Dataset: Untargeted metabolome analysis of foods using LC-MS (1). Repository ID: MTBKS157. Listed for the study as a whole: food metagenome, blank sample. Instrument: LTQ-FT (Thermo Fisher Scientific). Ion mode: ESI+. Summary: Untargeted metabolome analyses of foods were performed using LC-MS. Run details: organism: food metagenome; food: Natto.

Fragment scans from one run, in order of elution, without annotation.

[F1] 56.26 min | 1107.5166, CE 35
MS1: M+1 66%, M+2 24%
605.252 | 4 / 674.380 | 4 / 701.283 | 6 / 736.217 | 5 / 929.647 | 6 / 930.432 | 9 / 932.414 | 6 / 958.297 | 88 / 976.153 | 25 / 1079.315 | 5 / 1089.423 | 100

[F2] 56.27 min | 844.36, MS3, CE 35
575.279 | 14 / 600.420 | 6 / 613.210 | 6 / 658.213 | 15 / 668.371 | 10 / 685.738 | 5 / 688.298 | 16 / 697.445 | 6 / 713.403 | 9 / 715.480 | 69 / 731.372 | 21 / 742.264 | 13 / 745.499 | 34 / 768.484 | 9 / 799.420 | 40 / 800.671 | 15 / 816.314 | 82 / 826.455 | 100

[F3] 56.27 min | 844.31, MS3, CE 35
472.173 | 18 / 575.008 | 15 / 658.573 | 26 / 686.631 | 7 / 709.254 | 6 / 715.596 | 26 / 728.469 | 8 / 731.402 | 10 / 742.142 | 31 / 745.233 | 46 / 768.401 | 17 / 787.395 | 20 / 799.332 | 34 / 816.409 | 100 / 826.502 | 37

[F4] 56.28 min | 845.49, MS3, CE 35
499.323 | 6 / 575.592 | 15 / 658.026 | 6 / 659.121 | 10 / 669.319 | 6 / 688.604 | 10 / 689.363 | 7 / 715.585 | 14 / 716.506 | 17 / 732.507 | 9 / 743.263 | 14 / 746.302 | 16 / 770.657 | 8 / 774.182 | 10 / 800.350 | 10 / 801.442 | 10 / 817.397 | 53 / 827.357 | 100

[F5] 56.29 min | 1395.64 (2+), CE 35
1879.066 | 6 / 1904.767 | 7 / 1918.197 | 42 / 1919.045 | 8 / 1936.224 | 5 / 1952.931 | 26 / 1953.987 | 14 / 1960.017 | 6 / 1967.852 | 17 / 1968.890 | 100 / 1973.542 | 9 / 1975.802 | 7 / 1979.064 | 5 / 1987.997 | 47 / 1991.514 | 21 / 1994.444 | 22 / 1996.001 | 5 / 1996.618 | 35

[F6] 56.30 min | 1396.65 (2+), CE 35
1767.338 | 7 / 1810.305 | 32 / 1831.444 | 9 / 1889.762 | 11 / 1899.038 | 6 / 1912.582 | 11 / 1933.516 | 6 / 1953.054 | 78 / 1956.543 | 10 / 1965.527 | 10 / 1970.410 | 20 / 1971.357 | 7 / 1977.571 | 6 / 1980.099 | 6 / 1991.022 | 81 / 1995.005 | 16 / 1996.860 | 35 / 1999.776 | 100

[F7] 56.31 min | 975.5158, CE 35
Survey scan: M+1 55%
439.242 | 17 / 457.291 | 18 / 615.252 | 39 / 616.342 | 17 / 633.281 | 13 / 634.148 | 11 / 731.368 | 21 / 732.313 | 25 / 745.129 | 10 / 812.666 | 10 / 816.344 | 16 / 817.474 | 11 / 826.609 | 10 / 827.522 | 16 / 844.404 | 100 / 845.514 | 97 / 957.474 | 21 / 958.387 | 37

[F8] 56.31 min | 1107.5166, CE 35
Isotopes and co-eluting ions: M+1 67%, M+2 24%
570.463 | 18 / 588.312 | 18 / 653.247 | 14 / 719.408 | 21 / 819.417 | 15 / 846.425 | 15 / 921.403 | 15 / 931.569 | 18 / 933.587 | 18 / 946.725 | 20 / 949.148 | 21 / 958.865 | 75 / 959.540 | 100 / 976.260 | 33 / 979.635 | 21 / 1080.560 | 24 / 1090.027 | 72 / 1090.710 | 63

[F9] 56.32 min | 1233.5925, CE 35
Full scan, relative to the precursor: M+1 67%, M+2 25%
332.069 | 20 / 463.683 | 33 / 724.936 | 48 / 775.918 | 32 / 803.222 | 32 / 819.805 | 49 / 855.804 | 17 / 866.455 | 69 / 875.582 | 23 / 879.594 | 78 / 901.642 | 55 / 955.787 | 74 / 971.511 | 79 / 1009.002 | 55 / 1049.113 | 42 / 1085.288 | 100 / 1117.906 | 75 / 1180.598 | 71

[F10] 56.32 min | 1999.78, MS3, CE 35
1819.055 | 5 / 1858.823 | 5 / 1896.361 | 7 / 1911.942 | 23 / 1933.159 | 12 / 1935.744 | 8 / 1944.288 | 25 / 1950.926 | 36 / 1954.294 | 5 / 1968.672 | 5 / 1974.331 | 7 / 1986.501 | 14 / 1988.040 | 29 / 1988.961 | 100 / 1990.483 | 11 / 1993.571 | 17 / 1994.478 | 5

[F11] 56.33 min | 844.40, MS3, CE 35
688.376 | 59 / 715.662 | 28 / 742.210 | 75 / 745.481 | 21 / 792.908 | 22 / 798.423 | 51 / 816.809 | 12 / 826.378 | 100 / 827.570 | 71

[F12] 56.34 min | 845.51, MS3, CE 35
258.853 | 29 / 469.097 | 36 / 501.650 | 19 / 558.267 | 17 / 593.620 | 42 / 615.789 | 16 / 689.511 | 14 / 714.274 | 25 / 716.528 | 13 / 757.447 | 30 / 769.648 | 18 / 817.446 | 49 / 827.410 | 100
